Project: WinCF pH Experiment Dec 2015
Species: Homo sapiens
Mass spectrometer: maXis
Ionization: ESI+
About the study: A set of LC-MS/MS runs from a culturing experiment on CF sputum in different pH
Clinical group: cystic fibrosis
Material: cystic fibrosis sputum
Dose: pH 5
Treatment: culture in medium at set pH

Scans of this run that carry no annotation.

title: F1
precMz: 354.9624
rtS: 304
MZ: [168.9937,105.0345,120.0207,195.0798,167.0872,197.1561,159.1136,169.9975,342.2575,138.0321,197.0612,185.1092,301.0982,97.0128,178.0776,109.0996,121.0256,187.9626,115.0781,147.1316,100.0756,184.0855]
RelativeIntensity: [100.0,48.0,31.0,13.4,10.5,9.6,8.8,8.8,8.3,8.0,7.8,7.7,7.4,7.3,7.3,7.1,7.0,7.0,6.7,6.7,6.5,6.4]

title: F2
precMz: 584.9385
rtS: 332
MZ: [168.9945,354.9626,356.9638,355.9633,357.9687,493.0829,527.1973,358.9454,283.1170,171.0964,173.0766,289.9918,540.9240,320.8709,356.9254,301.2051,337.6648,338.1106,187.1492,349.1766,241.2261,278.0523]
RelativeIntensity: [100.0,68.4,63.1,16.1,14.5,13.3,13.3,12.9,12.7,12.5,12.5,11.9,11.9,11.7,11.5,11.1,11.1,11.1,10.9,10.9,10.7,10.7]

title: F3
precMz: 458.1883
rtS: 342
MZ: [337.2047,319.1938,355.2142,320.1960,338.2089,356.2162,339.0725,417.1641,267.0487,336.0630,354.0447,189.1636,243.0914,320.3120,106.0871,147.1146,237.0820,285.0871,265.1646,136.9205,311.1986,364.1819]
RelativeIntensity: [100.0,54.0,31.9,17.3,17.2,9.1,8.8,7.5,7.2,7.2,7.0,6.8,6.8,6.8,6.7,6.5,6.5,6.5,6.4,6.3,6.3,6.3]

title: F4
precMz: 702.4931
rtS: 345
MZ: [288.2881,184.0725,289.2900,286.2734,290.2976,289.3489,487.3084,324.2520,662.1112,345.1910,382.1254,176.1437,267.0942,400.1463,374.6738,246.0853,153.9876,288.3387,303.2284,399.1012,302.2726,365.1272]
RelativeIntensity: [100.0,40.0,28.2,9.9,8.4,7.9,7.5,7.0,6.3,6.2,6.1,6.0,6.0,6.0,5.9,5.8,5.4,5.4,5.3,5.3,5.1,5.1]

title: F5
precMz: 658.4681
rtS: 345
MZ: [244.2613,245.2673,245.2246,281.1702,437.1872,246.2646,179.1402,244.2272,263.2363,165.1272,106.0524,379.1739,282.2747,353.0991,396.7694,136.0818,280.8903,229.2659,318.1739,218.9637,334.3124,304.2731]
RelativeIntensity: [100.0,25.2,10.5,9.4,9.2,8.6,8.1,7.9,6.4,6.3,6.2,6.1,5.4,5.4,5.3,5.2,5.2,4.9,4.8,4.7,4.7,4.6]

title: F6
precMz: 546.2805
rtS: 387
MZ: [207.9975,339.2885,184.0721,120.9670,340.2902,209.0079,363.2820,156.0343,544.3830,459.2510,286.3034,299.9230,126.9463,475.2193,460.2458,365.1468,110.0258,250.1906,159.1136,490.2529,185.0801,215.1388]
RelativeIntensity: [100.0,68.7,40.6,24.7,19.7,13.2,12.6,10.9,10.7,10.5,10.4,10.4,10.0,9.4,9.0,8.8,8.6,8.6,8.2,8.1,8.0,7.7]

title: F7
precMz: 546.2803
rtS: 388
MZ: [207.9966,339.2894,184.0708,146.9814,120.9652,340.2888,544.3737,147.9935,121.1023,460.2458,119.0894,209.1196,528.3617,314.2324,195.0038,104.1084,247.2410,107.0886,139.1108,109.1037,112.0867,153.1254]
RelativeIntensity: [100.0,51.1,27.3,18.7,17.9,11.0,10.1,9.0,8.9,8.5,8.1,7.7,7.7,7.5,7.3,7.0,7.0,6.9,6.9,6.8,6.8,6.8]

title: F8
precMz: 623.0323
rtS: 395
MZ: [623.0344,365.1371,532.2302,540.0024,475.2209,339.2787,366.1475,580.3000,621.4406,142.9469,175.1189,265.2133,413.9670,177.1089,184.0694,581.0137,279.1917,369.1420,298.2935,559.0493,275.1594,310.1616]
RelativeIntensity: [100.0,71.8,50.9,40.2,34.6,32.5,31.6,31.2,29.5,28.6,28.6,28.2,28.2,27.4,27.4,26.1,25.2,25.2,24.8,24.8,24.4,24.4]

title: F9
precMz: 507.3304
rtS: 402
MZ: [507.3287,365.3047,144.0829,344.1765,436.2999,367.2782,140.1445,242.2803,278.2183,258.2776,239.0484,99.0779,118.0851,122.0274,195.0058,149.1277,167.9853,451.2031,352.2856,371.3914,333.3285,109.1038]
RelativeIntensity: [100.0,25.4,19.8,16.0,16.0,15.8,14.3,14.1,13.9,13.2,13.0,12.6,12.4,12.4,12.2,12.0,12.0,12.0,11.8,11.6,11.3,11.1]

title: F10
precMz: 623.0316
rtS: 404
MZ: [623.0313,365.1330,522.3470,558.0152,133.0875,367.2433,321.2371,352.2813,504.2960,269.9933,272.9379,314.3027,148.0661,175.0977,366.1364,264.2039,322.2681,355.2201,350.1615,313.2323,294.1601,319.2324]
RelativeIntensity: [100.0,70.7,34.2,32.9,30.9,30.9,28.6,27.6,26.3,23.0,23.0,22.7,21.4,21.1,21.1,20.7,20.7,20.7,20.4,20.1,19.4,19.4]

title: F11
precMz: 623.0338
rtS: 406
MZ: [365.1364,623.0276,283.0204,366.1394,477.9839,321.2354,227.8833,333.9708,576.3318,358.2389,311.2968,323.1974,425.1970,540.0688,341.3085,278.1816,221.1429,510.1163,421.1486,393.1429,313.2746,421.2343]
RelativeIntensity: [100.0,71.3,70.7,49.7,33.4,29.0,24.0,24.0,23.7,23.3,23.0,21.7,21.7,21.3,20.7,20.3,20.0,20.0,19.7,19.3,18.7,18.7]

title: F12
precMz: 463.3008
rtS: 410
MZ: [463.3022,292.2993,158.0096,419.2210,404.2164,244.2612,265.1904,359.1612,170.0785,311.3213,315.1985,294.3170,369.1493,210.0865,339.2261,437.2589,272.2978,316.9904,438.8025,156.0827,226.2477,187.0750]
RelativeIntensity: [100.0,23.9,11.6,11.6,11.0,10.0,10.0,9.9,9.5,9.2,9.2,9.1,8.9,8.8,8.8,8.8,8.6,8.6,8.6,8.5,8.1,8.0]

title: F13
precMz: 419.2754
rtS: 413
MZ: [419.2761,184.0716,339.2236,308.0540,399.2561,340.2236,114.0865,198.9645,249.1164,177.0551,207.0321,305.2100,306.2980,203.0981,264.2704,291.1642,321.2271,95.0844,130.0945,293.0125,319.2323,359.2518]
RelativeIntensity: [100.0,18.9,15.2,14.6,12.7,12.3,12.2,11.3,10.8,10.6,10.6,10.4,10.2,9.9,9.9,9.9,9.9,9.5,9.5,9.5,9.5,9.5]

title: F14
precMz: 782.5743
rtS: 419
MZ: [184.0715,482.3246,341.3015,464.3116,483.3206,342.3035,422.2752,339.1308,465.3154,782.5678,146.9816,385.2440,502.0039,421.2604,173.1277,125.0004,195.1457,105.0719,601.6682,272.9509,597.4966,305.2480]
RelativeIntensity: [100.0,63.1,45.9,27.8,19.1,19.0,14.0,11.7,11.7,11.4,11.3,9.4,9.1,8.9,8.7,8.1,8.1,8.0,8.0,7.8,7.6,7.4]

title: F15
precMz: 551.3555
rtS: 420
MZ: [551.3535,399.3033,277.2072,339.2166,301.1436,433.8401,149.0267,229.1061,270.3081,348.2185,297.0618,273.1874,375.2478,184.0741,123.1187,239.8970,282.0039,385.2089,445.1295,130.0966,435.3984,506.3693]
RelativeIntensity: [100.0,17.2,12.1,12.1,9.5,9.5,9.3,9.1,8.2,8.1,8.0,7.8,7.6,7.5,7.4,7.4,7.4,7.4,7.4,7.1,7.1,7.1]

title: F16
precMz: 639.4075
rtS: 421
MZ: [639.4057,364.2814,301.1368,343.2230,287.1514,184.0729,365.2819,129.0738,130.0717,321.2397,482.2044,99.0440,103.0361,165.0836,205.0402,322.2607,591.7764,276.1425,327.2561,203.0440,637.7550,293.1992]
RelativeIntensity: [100.0,27.7,26.6,15.3,10.4,9.8,9.8,9.7,9.0,8.8,8.5,8.3,8.3,8.2,8.1,8.1,8.0,7.9,7.9,7.7,7.7,7.6]

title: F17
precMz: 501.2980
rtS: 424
MZ: [461.2638,485.3456,359.2043,133.0857,177.1090,291.2299,165.0905,341.3036,443.2534,209.1155,184.0666,147.0804,315.1818,271.1543,444.2538,134.0912,247.2026,167.0963,292.2363,461.3555,253.1395,335.2488]
RelativeIntensity: [100.0,49.6,45.3,30.2,22.4,19.6,16.9,16.2,15.3,14.6,12.7,10.4,9.6,9.1,8.8,8.5,8.2,7.7,7.5,7.5,7.4,7.2]

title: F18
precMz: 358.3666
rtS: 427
MZ: [358.3653,106.0836,340.3553,341.3595,264.2637,109.1017,102.0921,221.9952,173.1327,191.1703,157.0193,133.1023,184.0731,199.1681,162.0913,252.2734,149.1324,162.0508,125.1009,163.0709,305.1789,122.1041]
RelativeIntensity: [100.0,19.5,16.8,14.0,10.6,9.9,7.6,7.5,7.1,7.1,7.0,6.8,6.8,6.8,6.6,6.6,6.4,6.4,6.3,6.3,6.3,6.2]

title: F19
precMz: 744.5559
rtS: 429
MZ: [184.0724,603.5351,604.5362,605.5455,606.5490,306.2744,263.2406,267.2705,185.0742,273.7036,398.3466,207.1464,308.2248,399.7683,159.0909,138.0556,375.2560,366.1461,602.3317,127.1412,161.1258,447.3469]
RelativeIntensity: [100.0,43.2,23.1,16.0,13.4,10.8,10.2,9.5,7.7,6.9,6.9,6.7,6.5,6.3,6.2,6.1,6.1,6.0,5.9,5.8,5.8,5.7]

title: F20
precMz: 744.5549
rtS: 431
MZ: [184.0724,603.5327,604.5403,605.5421,337.2674,185.0775,321.2383,601.5222,104.1098,482.3098,339.2885,441.2951,264.2752,385.7283,254.1935,322.2469,308.2964,263.2324,602.5290,388.1057,407.3080,306.2841]
RelativeIntensity: [100.0,39.3,31.5,29.1,12.9,12.5,11.8,8.4,8.3,8.3,7.8,7.8,7.7,7.7,7.4,7.2,7.1,7.0,7.0,6.6,6.5,6.3]

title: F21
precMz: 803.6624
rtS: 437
MZ: [184.0721,185.0737,803.6666,605.5493,361.2726,104.1103,393.2487,140.0712,105.0719,504.2065,186.0741,446.1703,215.0570,386.1771,510.2776,337.1057,546.3616,587.3311,583.2576,502.3469,181.0796,317.1531]
RelativeIntensity: [100.0,26.9,15.3,14.2,11.6,10.2,9.5,9.2,8.9,8.6,8.5,8.4,8.1,7.8,7.8,7.7,7.5,7.5,7.3,7.1,7.0,7.0]

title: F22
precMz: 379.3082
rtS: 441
MZ: [379.3104,184.0731,264.2685,182.0849,136.9318,229.1965,279.1936,219.0930,121.1044,187.1022,344.2263,216.1400,356.2287,292.2982,295.1020,149.1274,195.0859,149.0206,295.1873,115.0738,166.0634,299.1900]
RelativeIntensity: [100.0,38.0,30.7,16.1,13.3,10.2,10.2,9.8,9.6,9.6,9.5,9.2,8.7,8.6,8.6,8.4,8.4,8.3,8.3,8.1,8.1,8.1]

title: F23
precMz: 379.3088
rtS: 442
MZ: [379.3093,184.0732,264.2682,355.2053,313.2043,123.1276,111.0833,194.0865,307.3182,262.2174,140.9621,161.1310,186.0081,341.1659,335.2224,182.0852,194.9904,308.9863,220.9656,229.1966,265.2780,337.2484]
RelativeIntensity: [100.0,23.0,10.8,7.4,6.0,5.9,5.1,5.0,5.0,4.7,4.5,4.4,4.4,4.4,4.3,4.3,4.3,4.3,4.2,4.1,4.1,4.1]

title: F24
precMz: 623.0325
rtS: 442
MZ: [321.2389,623.0274,325.2693,297.2403,322.2418,301.1441,323.2504,133.0725,475.9872,621.4750,345.1561,540.0041,343.2142,620.4421,217.1466,296.0624,161.0578,331.9467,181.0824,344.2277,504.3008,323.1360]
RelativeIntensity: [100.0,57.8,42.5,21.6,19.3,19.0,19.0,18.7,18.5,17.9,17.7,17.7,17.1,17.1,16.9,16.1,15.8,15.8,15.3,15.3,15.3,15.0]

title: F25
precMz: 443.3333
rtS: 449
MZ: [443.3309,164.9280,252.1470,185.1550,173.1331,217.0646,142.9421,283.1604,323.2289,130.1580,129.1359,271.1346,327.9998,419.2293,193.0963,307.2241,325.2048,105.0679,198.9661,269.0927,232.0888,267.0812]
RelativeIntensity: [100.0,12.3,11.7,11.5,11.2,10.9,10.7,10.4,10.4,10.1,9.8,9.8,9.8,9.8,9.3,9.3,9.1,9.0,9.0,9.0,8.8,8.7]

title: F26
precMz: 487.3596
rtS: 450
MZ: [487.3592,396.1876,309.0702,117.0634,333.1177,136.0749,180.1874,389.3170,249.0788,261.1370,319.1888,154.9460,358.8036,371.2149,220.9302,194.9988,279.1074,339.2081,150.0563,204.1107,367.3490,468.3640]
RelativeIntensity: [100.0,12.5,11.1,10.7,10.2,10.0,10.0,9.7,9.5,9.3,9.2,8.5,8.4,8.4,8.0,7.9,7.9,7.9,7.7,7.7,7.5,7.5]

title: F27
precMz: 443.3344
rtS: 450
MZ: [443.3331,424.3110,425.3226,132.9006,285.1711,368.3288,242.1347,194.8406,331.6933,115.9776,228.1115,396.2114,441.2923,296.3260,396.2905,400.3015,94.0638,200.0575,156.0865,289.6838,331.2120,320.1129]
RelativeIntensity: [100.0,11.4,9.7,8.9,8.9,8.9,8.5,7.7,7.7,7.6,7.6,7.6,7.6,7.5,7.5,7.3,7.2,7.2,7.0,7.0,7.0,6.9]

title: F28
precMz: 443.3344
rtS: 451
MZ: [443.3341,225.1697,277.1448,204.9409,397.1378,359.1892,98.9868,181.0236,104.1064,162.9403,264.2645,205.0775,125.0697,252.1471,340.2194,351.3084,356.3115,143.0800,184.0693,192.1831,245.1072,210.0925]
RelativeIntensity: [100.0,7.8,7.7,7.4,6.8,6.6,6.5,6.5,5.6,5.6,5.6,5.5,5.4,5.4,5.4,5.4,5.4,5.2,5.2,5.2,5.2,5.1]

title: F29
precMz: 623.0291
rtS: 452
MZ: [623.0298,322.2386,321.2416,322.2625,322.2536,184.0695,477.9964,393.9631,264.2688,243.0202,185.0821,317.1747,349.1767,263.1938,451.3759,112.1226,323.2541,300.9258,338.2130,421.3160,404.2927,420.3299]
RelativeIntensity: [100.0,49.9,47.6,45.6,30.2,28.5,27.4,25.6,21.9,21.6,19.7,19.4,18.2,17.7,17.1,16.5,16.5,16.2,16.2,16.0,15.4,15.1]

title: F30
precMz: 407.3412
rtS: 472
MZ: [407.3416,184.0726,333.2372,194.0976,331.2136,405.3788,313.2093,264.2666,391.4024,361.3536,262.1756,151.0343,332.2184,313.1234,218.1643,236.1067,133.0848,200.1230,124.9990,405.2990,231.1268,241.1921]
RelativeIntensity: [100.0,12.3,5.5,5.4,5.4,5.4,5.3,4.6,4.3,4.2,4.0,3.9,3.9,3.8,3.8,3.8,3.7,3.7,3.6,3.6,3.5,3.5]

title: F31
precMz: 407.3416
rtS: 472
MZ: [407.3409,184.0705,264.2713,331.2090,162.9438,337.2007,163.0123,265.2683,286.1757,300.2261,172.0885,154.1603,211.1195,176.1463,133.0679,135.0773,313.2010,196.1042,191.0384,315.2164,163.1103,182.0785]
RelativeIntensity: [100.0,17.6,10.0,4.6,4.5,4.4,4.2,3.7,3.1,3.1,3.0,2.9,2.9,2.9,2.8,2.8,2.8,2.7,2.6,2.6,2.6,2.6]

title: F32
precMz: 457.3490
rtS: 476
MZ: [457.3484,438.3343,189.0310,168.0835,295.1977,378.3086,144.0823,313.2072,184.0801,344.2664,216.1021,255.2469,276.1924,105.0720,430.7696,440.0612,172.9579,327.1616,361.1685,161.0982,98.9729,194.1669]
RelativeIntensity: [100.0,25.2,21.4,21.0,20.4,19.3,17.5,14.8,14.2,13.3,13.0,12.0,12.0,11.9,11.7,11.7,11.5,11.5,11.5,11.3,11.1,11.1]

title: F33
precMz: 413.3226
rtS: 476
MZ: [413.3203,331.2148,184.0789,319.1888,156.0890,159.1186,295.1944,298.2774,273.0333,371.0387,323.2219,147.0763,111.1187,367.1889,124.1178,183.1185,264.2332,411.3622,314.1972,311.1946,324.2305,163.0519]
RelativeIntensity: [100.0,18.8,17.7,16.5,11.9,11.7,11.7,11.1,10.8,10.6,10.4,10.3,10.1,10.1,10.0,10.0,9.6,9.6,9.5,9.3,9.3,9.1]

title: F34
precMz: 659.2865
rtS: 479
MZ: [659.2863,184.0728,372.3534,301.1384,317.2137,319.1842,184.1206,169.1983,267.1149,273.2272,377.1946,359.2218,227.0859,339.2121,186.0787,392.3037,449.3720,526.1800,203.1746,264.2656,297.2301,119.0851]
RelativeIntensity: [100.0,11.6,11.4,10.8,10.8,10.5,9.8,8.1,7.9,7.9,7.9,7.6,7.4,7.4,7.3,7.3,7.2,7.2,6.9,6.9,6.9,6.8]

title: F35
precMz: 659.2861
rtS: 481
MZ: [659.2878,319.1949,337.2058,186.0750,168.1115,142.0286,353.2860,379.2853,315.2024,423.2319,184.0737,264.2753,138.0601,415.1754,156.1362,387.1862,289.1360,413.7850,126.0543,202.0965,265.2230,189.0161]
RelativeIntensity: [100.0,24.5,17.7,14.9,13.0,12.6,12.1,11.9,11.7,11.6,11.4,11.2,10.7,10.7,10.5,10.5,10.3,10.3,10.0,10.0,10.0,9.8]

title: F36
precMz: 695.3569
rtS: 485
MZ: [184.0710,659.2962,637.3088,506.3591,478.3280,581.2405,553.4935,623.7919,337.1683,185.0741,327.2265,139.0734,166.0994,250.2474,177.1134,413.2232,368.2031,173.1306,413.1949,349.7007,691.5316,345.2060]
RelativeIntensity: [100.0,31.2,17.7,16.2,15.2,15.2,14.6,13.9,13.3,13.1,12.9,12.7,12.7,12.7,12.1,12.1,11.9,11.4,11.4,11.2,11.0,10.8]

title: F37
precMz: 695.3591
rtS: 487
MZ: [184.0721,185.0783,581.2342,319.1983,417.1645,144.0638,687.8616,321.2086,333.1904,111.1208,348.3081,479.3329,339.2284,247.1750,263.2422,252.1504,506.3468,409.2404,517.3665,196.1693,526.1894,355.2505]
RelativeIntensity: [100.0,29.7,20.3,14.5,13.7,12.9,11.9,10.4,10.2,10.0,9.9,9.7,9.6,9.4,9.4,9.1,9.1,8.9,8.9,8.6,8.6,8.4]

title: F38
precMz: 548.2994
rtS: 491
MZ: [119.0864,263.1243,133.0655,409.3659,120.0885,135.0794,374.3752,199.1090,133.0999,184.0746,281.1801,282.2712,375.2241,145.1010,386.7948,129.0568,91.0518,257.2164,173.0206,157.0992,263.1581,103.0523]
RelativeIntensity: [100.0,22.5,22.0,9.9,9.8,9.1,8.7,8.3,7.2,6.3,6.3,5.6,5.3,5.2,5.2,5.0,4.7,4.7,4.6,4.5,4.4,4.2]

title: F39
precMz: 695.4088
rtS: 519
MZ: [204.0855,184.0698,138.0544,205.0867,126.0520,168.0662,381.3028,536.4968,693.5605,518.4860,512.1949,350.1431,537.5176,339.2923,367.1565,339.1467,398.7677,520.5045,185.0757,206.0886,338.7871,395.2069]
RelativeIntensity: [100.0,36.8,32.8,32.0,24.6,23.6,23.6,22.8,22.2,20.6,19.6,19.4,14.2,14.0,12.4,12.2,12.2,12.0,11.6,11.6,11.6,11.4]

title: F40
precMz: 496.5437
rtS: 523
MZ: [496.5471,479.5336,241.2120,478.4900,107.0927,129.1010,308.3470,272.2959,98.9867,189.0132,373.3051,268.3106,161.1385,286.3060,188.1015,123.0791,468.3844,478.5284,173.1342,285.2515,198.0222,218.1437]
RelativeIntensity: [100.0,28.4,25.8,18.2,15.7,12.2,12.2,12.0,11.5,11.3,11.3,11.1,10.4,10.4,10.1,9.9,9.9,9.9,9.7,9.7,9.5,9.5]

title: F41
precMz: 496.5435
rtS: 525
MZ: [496.5414,478.5230,339.2848,256.2684,99.1371,137.0040,254.2784,283.3142,268.1282,494.4565,261.1465,268.2875,303.2716,122.0953,138.9045,175.1135,171.0781,185.0793,395.3490,479.5308,221.1931,286.3088]
RelativeIntensity: [100.0,14.4,12.9,12.4,11.5,11.0,10.7,10.5,10.2,9.5,9.3,9.3,9.3,9.2,9.0,9.0,8.8,8.8,8.8,8.8,8.6,8.6]

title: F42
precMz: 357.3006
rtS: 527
MZ: [184.0719,264.2696,141.1226,265.2694,355.2780,341.2995,109.1040,111.1192,284.2921,145.0316,342.3013,95.0883,145.0986,161.1334,281.2783,180.1766,227.1936,317.1852,136.1189,287.1887,231.1297,297.2778]
RelativeIntensity: [100.0,64.1,29.6,29.0,26.4,20.6,20.0,18.3,18.3,17.7,17.4,16.8,16.8,16.2,16.2,15.6,15.6,15.6,15.4,15.1,14.8,14.8]

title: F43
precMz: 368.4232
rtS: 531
MZ: [368.4244,184.0721,264.2640,185.0754,109.0997,324.3288,125.0002,265.2714,327.2046,325.3242,142.1233,148.1266,266.2695,126.0029,310.1019,213.1664,259.2354,273.2533,135.1136,185.1334,309.1714,229.1905]
RelativeIntensity: [100.0,82.4,31.2,19.7,17.7,14.4,14.0,13.4,11.4,11.1,10.3,10.0,9.4,9.1,8.9,8.4,8.3,8.3,8.1,8.1,8.1,8.0]

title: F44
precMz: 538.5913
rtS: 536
MZ: [538.5895,397.3678,398.3713,423.3137,353.1888,282.3340,520.5590,173.0181,195.1848,199.1485,273.1877,355.1792,375.2860,520.6451,140.0644,155.0205,521.4438,226.2479,329.1783,117.0870,535.2889,536.5775]
RelativeIntensity: [100.0,21.7,16.5,16.5,15.5,15.0,15.0,14.6,14.6,14.6,14.6,14.3,14.3,14.3,14.1,14.1,13.8,13.6,13.6,13.4,13.4,13.4]

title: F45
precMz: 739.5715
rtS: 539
MZ: [184.0727,681.5007,680.5015,185.0769,361.2612,164.0041,683.4965,537.5189,186.0785,736.5819,436.3363,162.1088,358.7995,389.4067,375.3124,203.1828,305.2444,601.5302,366.1379,262.1174,557.4972,378.3262]
RelativeIntensity: [100.0,18.6,16.3,15.1,12.5,12.1,12.0,11.7,11.3,11.0,10.9,10.4,9.3,9.0,8.9,8.7,8.7,8.6,8.3,8.1,8.1,7.8]

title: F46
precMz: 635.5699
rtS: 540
MZ: [635.5715,633.1486,184.0680,365.2922,301.1464,519.4895,193.1196,107.0866,126.0587,520.4998,264.2757,277.2208,287.2022,165.1246,185.0793,266.2793,286.3068,369.4245,216.0699,321.2128,335.3345,238.1883]
RelativeIntensity: [100.0,24.7,22.4,22.0,17.3,15.1,14.5,13.9,13.9,13.1,12.9,12.9,12.0,11.6,11.4,11.2,11.2,11.2,11.0,11.0,11.0,10.8]

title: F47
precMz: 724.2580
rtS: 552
MZ: [683.2320,184.0728,685.2296,684.2341,185.0759,686.2350,364.2737,363.2852,681.4759,721.5798,337.2763,413.2622,720.5504,683.0987,722.5184,124.9986,606.5429,722.5992,724.2613,339.2831,687.2455,120.9645]
RelativeIntensity: [100.0,96.7,68.8,39.9,18.4,14.1,8.0,7.5,7.2,6.6,6.3,5.5,5.1,4.6,4.3,4.1,3.6,3.6,3.6,3.5,3.4,3.3]

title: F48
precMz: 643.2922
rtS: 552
MZ: [643.2918,287.3052,201.1198,386.2204,258.2796,181.1065,195.1764,511.1823,206.0607,391.2709,139.0615,223.0448,165.1119,194.1419,286.3087,351.2263,597.4437,184.0727,209.0966,367.2079,375.2578,335.2581]
RelativeIntensity: [100.0,8.9,8.3,8.0,7.2,6.8,6.8,6.8,6.6,6.6,6.5,6.4,6.2,6.2,6.2,6.2,6.2,6.1,6.1,6.1,6.1,5.9]

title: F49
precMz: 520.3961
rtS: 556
MZ: [254.2455,520.3926,255.2495,149.0224,268.2602,460.3418,361.1853,160.1307,406.3977,124.1222,433.3341,181.0870,337.3250,130.1571,123.0394,140.0643,459.3361,473.3209,107.9688,401.3513,409.2601,109.0331]
RelativeIntensity: [100.0,30.3,14.2,12.6,10.9,9.7,8.4,8.2,8.1,7.7,7.4,7.3,7.3,7.2,7.0,6.8,6.8,6.8,6.5,6.4,6.3,6.2]

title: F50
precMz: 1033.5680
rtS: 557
MZ: [413.2656,643.2944,414.2691,644.2960,621.3012,413.3751,760.5864,661.3049,415.3456,412.7745,411.2672,412.3831,415.2740,412.0882,418.1392,645.2908,810.6004,754.6031,128.0731,416.3566,419.3392,646.2855]
RelativeIntensity: [100.0,58.2,41.1,23.4,5.9,4.7,4.5,4.2,4.1,3.9,3.8,3.8,3.8,3.8,3.6,3.6,3.6,3.4,3.3,3.3,3.2,3.2]

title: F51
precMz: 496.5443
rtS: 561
MZ: [254.2475,496.5466,244.2614,272.2558,254.2824,173.1293,255.2490,424.3388,494.3556,171.1040,384.3784,135.0056,291.3065,479.5372,476.3469,411.2691,151.1466,282.3038,188.0654,212.1136,230.0881,272.3207]
RelativeIntensity: [100.0,57.8,42.2,41.1,23.6,21.9,20.3,17.3,16.5,16.3,15.2,14.6,14.4,14.0,13.6,13.1,12.9,12.9,12.5,12.5,12.5,12.5]

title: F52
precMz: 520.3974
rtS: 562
MZ: [254.2464,520.3961,255.2491,267.1566,256.2559,477.3635,459.3420,517.4788,461.3591]
RelativeIntensity: [100.0,46.4,22.5,12.0,6.0,5.9,3.5,3.3,3.1]

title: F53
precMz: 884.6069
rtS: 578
MZ: [884.6021,283.0202,757.5876,287.3303,476.4080,401.4167,367.1851,306.9803,825.6339,421.3649,438.5040,782.5821,241.0686,96.0424,700.5518,184.0747,235.0967,552.5068,447.3136,555.0516,881.4948,439.5029]
RelativeIntensity: [100.0,19.8,16.3,14.4,13.9,13.7,13.2,13.0,13.0,12.7,12.7,12.7,12.5,12.3,12.3,11.6,11.6,11.6,11.3,11.3,11.3,11.1]

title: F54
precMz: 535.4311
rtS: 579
MZ: [475.4073,535.4273,473.3553,282.2806,533.3796,254.2469,282.3159,476.4099,520.5787,533.4199,397.3721,473.3920,286.3122,492.3642,476.3695,118.0916,266.1773,135.1167,283.2802,108.0826,284.2642,133.9754]
RelativeIntensity: [100.0,75.7,38.7,38.5,38.2,37.5,32.3,25.3,22.1,21.7,17.9,17.9,17.7,17.5,15.5,14.5,14.5,13.5,13.5,13.3,13.0,12.5]

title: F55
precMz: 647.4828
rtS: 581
MZ: [264.2662,647.4897,645.4764,335.2168,336.2199,357.2691,138.1045,140.0785,645.6472,265.2700,149.0221,304.2559,319.1351,460.3614,613.6130,407.2561,252.2626,313.2863,388.3371,150.1026,272.1964,314.2925]
RelativeIntensity: [100.0,53.4,32.6,21.7,12.6,12.5,11.6,11.3,11.1,10.9,10.4,10.4,10.4,10.4,10.4,10.2,10.1,9.9,9.7,9.5,9.5,9.5]

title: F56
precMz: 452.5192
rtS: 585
MZ: [452.5168,395.3890,125.0942,133.0886,254.2190,343.7044,280.3110,407.2361,265.2490,436.3246,140.0668,169.1001,313.1834,404.2968,284.2890,378.4119,419.3865,436.4575,102.0580,120.0851,291.1902,436.4142]
RelativeIntensity: [100.0,11.8,8.2,8.0,8.0,8.0,7.9,7.9,7.6,7.4,7.3,7.2,7.2,7.2,7.1,7.1,7.1,7.1,6.9,6.9,6.9,6.9]

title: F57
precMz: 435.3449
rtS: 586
MZ: [254.2483,286.1087,242.2863,394.3264,164.9869,214.2552,158.9683,149.0937,121.1002,127.0900,389.3055,135.1161,379.2494,105.0721,433.3526,223.1728,348.3305,178.0326,149.0184,151.0296,326.2348,433.3211]
RelativeIntensity: [100.0,80.8,69.7,67.7,66.7,64.6,63.6,60.6,59.6,58.6,58.6,56.5,55.6,54.5,54.5,53.5,53.5,51.5,50.5,49.5,49.5,49.5]

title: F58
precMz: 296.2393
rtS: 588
MZ: [296.2389,198.0923,114.0335,95.0903,116.0537,268.2619,105.0680,229.0673,140.0526,255.1485,222.1788,175.0952,179.1076,214.0934,102.0379,161.0982,237.1097,231.1178,112.0209,254.2760,256.1529,121.1002]
RelativeIntensity: [100.0,17.1,15.6,15.4,15.2,15.2,15.0,14.1,13.9,13.7,13.5,13.0,13.0,13.0,12.4,12.4,12.4,12.2,12.0,12.0,12.0,11.7]

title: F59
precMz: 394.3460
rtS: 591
MZ: [394.3448,149.0219,109.1037,136.0888,95.0883,377.3452,261.8474,184.0729,335.2800,144.1346,221.1903,355.1192,307.2904,335.1745,126.1235,275.2319,165.0481,252.1471,392.2052,217.1584,226.0984,111.1145]
RelativeIntensity: [100.0,13.6,10.0,8.9,8.1,7.4,7.3,7.2,6.7,6.4,6.4,6.2,6.1,6.1,5.7,5.7,5.6,5.4,5.4,5.2,5.1,5.0]

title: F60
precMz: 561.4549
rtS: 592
MZ: [561.4558,559.4281,502.3984,501.3899,406.3359,559.3839,125.0830,125.1097,211.1628,107.0496,501.4922,123.1178,159.1211,296.3057,326.3135,323.3005,518.3659,270.2712,282.2747,286.3203,181.1546,223.1399]
RelativeIntensity: [100.0,30.4,28.3,26.1,23.6,22.0,17.9,17.7,16.3,14.5,13.8,13.6,13.4,13.4,13.4,13.1,12.9,12.7,12.7,12.7,12.5,12.2]
